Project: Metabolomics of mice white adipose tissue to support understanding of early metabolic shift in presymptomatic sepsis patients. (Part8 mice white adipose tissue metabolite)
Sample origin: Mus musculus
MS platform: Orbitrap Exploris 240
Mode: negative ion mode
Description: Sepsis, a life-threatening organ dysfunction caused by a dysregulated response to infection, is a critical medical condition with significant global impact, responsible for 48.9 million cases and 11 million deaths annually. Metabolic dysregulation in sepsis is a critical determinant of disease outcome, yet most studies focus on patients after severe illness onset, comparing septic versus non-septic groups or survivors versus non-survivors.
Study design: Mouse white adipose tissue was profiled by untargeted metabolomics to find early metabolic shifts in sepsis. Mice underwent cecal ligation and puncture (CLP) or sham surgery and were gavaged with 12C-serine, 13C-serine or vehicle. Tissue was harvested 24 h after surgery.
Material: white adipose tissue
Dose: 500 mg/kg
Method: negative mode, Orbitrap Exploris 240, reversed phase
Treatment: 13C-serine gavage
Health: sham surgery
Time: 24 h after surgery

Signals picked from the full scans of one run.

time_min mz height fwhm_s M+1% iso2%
7.53 435.958 1.5e5 3 - -
7.56 228.160 2.0e5 3 - -
7.59 250.976 2.9e5 3 - -
7.59 134.987 1.7e5 3 - -
7.61 100.934 1.5e6 11 - -
7.64 309.101 2.9e5 3 11 -
7.67 68.996 1.4e6 7 - -
7.68 100.934 9.8e5 9 - -
7.68 215.129 2.8e5 3 - -
7.68 299.198 1.8e5 3 - -
7.73 242.176 1.7e6 3 14 -
7.73 387.099 2.1e5 3 - -
7.74 413.975 3.6e5 3 25 -
7.74 297.047 1.3e5 3 - -
7.76 68.996 1.5e6 13 - -
7.77 100.934 1.5e6 4 - -
7.78 145.931 1.8e6 32 - -
7.81 608.809 1.3e5 83 - -
7.82 383.982 3.5e6 3 23 11
7.82 373.953 1.3e6 3 21 36
7.82 396.960 2.8e5 3 26 -
7.83 381.987 2.1e5 3 - -
7.83 451.970 1.3e5 3 - -
7.86 159.916 1.7e5 76 - -
7.90 618.764 2.4e5 80 - -
7.91 488.238 3.6e5 3 20 -
7.94 135.902 2.1e6 32 - -
7.94 100.934 1.8e6 8 - -
7.94 144.923 6.1e5 72 - -
7.94 173.926 4.1e5 84 - -
7.94 119.908 2.3e5 9 - -
7.96 68.996 1.2e6 3 - -
7.97 293.176 5.6e5 3 25 -
7.97 472.834 5.6e5 88 - -
7.97 476.776 2.0e5 120 - -
7.97 438.099 1.9e5 3 - -
7.98 428.070 2.4e5 3 29 -
8.01 207.139 1.1e6 3 14 -
8.02 239.129 2.9e5 3 - -
8.03 68.996 1.3e6 5 - -
8.03 100.934 9.8e5 5 - -
8.03 331.249 2.9e5 3 - -
8.04 203.906 3.1e5 76 - -
8.04 404.846 1.7e5 76 - -
8.05 336.859 9.7e5 82 - -
8.05 474.835 1.6e5 86 - -
8.05 243.160 1.6e5 2 - -
8.06 258.916 3.9e5 107 - -
8.09 322.879 1.4e5 75 - -
8.11 100.934 1.6e6 5 - -
8.11 390.044 3.8e5 3 - -
8.11 380.015 3.5e5 3 - -
8.11 334.010 1.9e5 3 - -
8.12 344.038 1.6e5 3 - -
8.13 307.856 2.7e5 78 - -
8.14 411.305 2.1e5 3 - -
8.15 253.919 1.7e5 73 - -
8.17 145.931 2.2e6 20 - -
8.17 100.934 1.6e6 9 - -
8.20 540.822 2.3e5 93 - -
8.20 149.887 1.9e5 70 - -
8.24 194.082 3.3e5 3 - -
8.27 100.934 1.6e6 12 - -
8.28 458.001 1.9e6 3 32 15
8.28 447.972 6.3e5 3 32 49
8.28 470.979 1.6e5 3 - -
8.28 456.006 1.5e5 3 - -
8.30 326.903 4.1e5 99 - -
8.30 334.864 1.4e5 72 - -
8.31 349.836 1.9e5 70 - -
8.32 158.908 2.1e5 65 - -
8.32 335.862 1.6e5 84 - -
8.35 68.996 1.3e6 20 - -
8.35 148.879 3.9e5 63 - -
8.35 456.861 1.6e5 66 - -
8.42 343.260 2.7e5 4 - -
8.44 68.996 1.2e6 7 - -
8.44 328.213 1.7e5 3 - -
8.45 394.889 4.7e5 96 - -
8.45 193.877 2.6e5 70 - -
8.46 129.867 1.6e5 59 - -
8.48 239.067 3.5e5 4 - -
8.50 224.896 5.1e5 63 - -
8.50 252.916 1.5e5 62 - -
8.51 215.868 1.5e6 65 - -
8.51 127.870 9.4e5 63 - -
8.51 213.915 4.5e5 65 - -
8.51 289.934 2.5e5 63 - -
8.51 142.914 2.4e5 24 - -
8.51 219.863 1.9e5 57 - -
8.51 228.846 1.4e5 58 - -
8.53 265.148 3.9e6 3 11 4
8.53 333.135 2.0e5 3 - -
8.53 350.125 1.7e5 3 - -
8.54 534.805 1.5e5 62 - -
8.57 226.892 1.7e5 61 - -
8.58 297.153 2.1e6 8 17 4
8.58 68.996 1.2e6 5 - -
8.58 234.924 4.7e5 65 - -
8.58 326.830 3.7e5 75 - -
8.58 365.140 1.5e5 8 - -
8.58 328.827 1.4e5 75 - -
8.59 207.837 2.7e5 59 - -
8.59 169.925 2.3e5 65 - -
8.59 150.877 1.4e5 59 - -
8.60 135.902 2.5e6 36 - -
8.60 235.926 2.3e6 74 - -
8.60 225.897 2.2e6 68 - -
8.60 100.934 1.7e6 12 - -
8.60 211.918 1.3e6 66 - -
8.60 217.866 9.1e5 65 - -
8.60 129.936 8.9e5 84 - -
8.60 137.899 8.4e5 66 - -
8.60 227.894 7.1e5 67 - -
8.60 201.889 4.5e5 64 - -
8.60 248.904 3.3e5 62 - -
8.60 238.875 3.1e5 64 - -
8.60 101.941 2.8e5 72 - -
8.60 157.899 2.4e5 63 - -
8.60 279.905 2.1e5 61 - -
8.60 133.907 1.8e5 65 - -
8.60 91.912 1.5e5 63 - -
8.60 163.847 1.3e5 54 - -
8.61 145.931 2.4e6 31 - -
8.61 221.947 1.6e6 72 - -
8.61 177.957 7.6e5 72 - -
8.64 192.993 4.1e5 68 - -
8.65 167.928 7.5e5 65 - -
8.66 68.996 1.1e6 6 - -
8.67 203.886 2.5e5 65 - -
8.67 243.890 2.1e5 65 - -
8.67 159.897 1.4e5 62 - -
8.68 125.873 1.5e6 63 - -
8.68 205.840 3.0e5 59 - -
8.69 313.239 2.0e5 3 - -
8.71 68.996 1.0e6 3 - -
8.71 180.973 4.3e5 87 - -
8.75 206.973 1.1e6 66 - -
8.75 123.902 2.1e5 63 - -
8.75 242.944 1.8e5 66 - -
8.75 388.874 1.4e5 56 - -
8.76 143.935 1.4e5 68 - -
8.78 100.934 1.9e6 13 - -
8.78 548.196 3.0e5 3 - -
8.79 556.228 2.0e6 6 - -
8.79 102.949 4.4e5 249 - -
8.79 547.205 3.9e5 6 - -
8.79 624.216 2.2e5 6 - -
8.79 403.953 2.0e5 6 23 -
8.79 255.929 1.7e5 4 - -
8.80 536.171 6.7e5 6 - -
8.80 625.223 6.7e5 5 34 -
8.80 657.161 5.2e5 5 33 -
8.80 421.226 4.1e5 5 34 -
8.80 579.218 4.1e5 5 30 -
8.80 737.498 3.7e5 3 35 -
8.80 501.202 3.1e5 4 24 -
8.80 232.932 2.6e5 7 - -
8.80 527.275 2.2e5 5 32 -
8.80 725.148 2.0e5 6 121 -
8.80 609.251 1.8e5 5 - -
8.80 703.166 1.8e5 5 46 55
8.80 565.239 1.7e5 5 - -
8.80 157.931 1.5e5 5 - -
8.81 411.305 5.4e7 4 28 5
8.81 457.311 4.8e7 4 29 6
8.81 823.618 1.6e7 3 53 16
8.81 474.301 5.6e6 3 28 5
8.81 447.282 5.6e6 3 27 28
8.81 525.299 4.6e6 4 28 6
8.81 845.600 3.3e6 3 53 19
8.81 479.293 3.1e6 5 24 6
8.81 68.996 2.5e6 7 - -
8.81 202.079 1.7e6 4 13 -
8.81 511.230 1.6e6 4 32 8
8.81 723.482 1.5e6 3 49 16
8.81 557.234 1.4e6 5 26 30
8.81 876.530 1.3e6 4 54 22
8.81 470.288 1.3e6 3 27 -
8.81 859.595 1.2e6 3 46 36
8.81 552.234 8.7e5 4 40 20
8.81 923.544 8.1e5 3 68 41
8.81 547.281 7.1e5 5 33 -
8.81 912.507 7.1e5 4 - -
8.81 913.511 6.7e5 4 81 41
8.81 540.234 6.6e5 5 41 -
8.81 91.514 6.5e5 2 - -
8.81 537.177 5.8e5 4 - -
8.81 130.944 5.6e5 5 - -
8.81 410.299 4.4e5 4 - -
8.81 541.264 4.3e5 5 27 82
8.81 265.148 3.5e5 4 - -
8.81 523.289 3.4e5 3 46 -
8.81 822.613 3.2e5 3 - -
8.81 539.174 3.2e5 4 - -
8.81 913.585 3.1e5 3 41 -
8.81 110.976 2.7e5 4 - -
8.81 496.284 2.7e5 4 - -
8.81 709.466 2.7e5 3 47 -
8.81 598.239 2.1e5 4 60 -
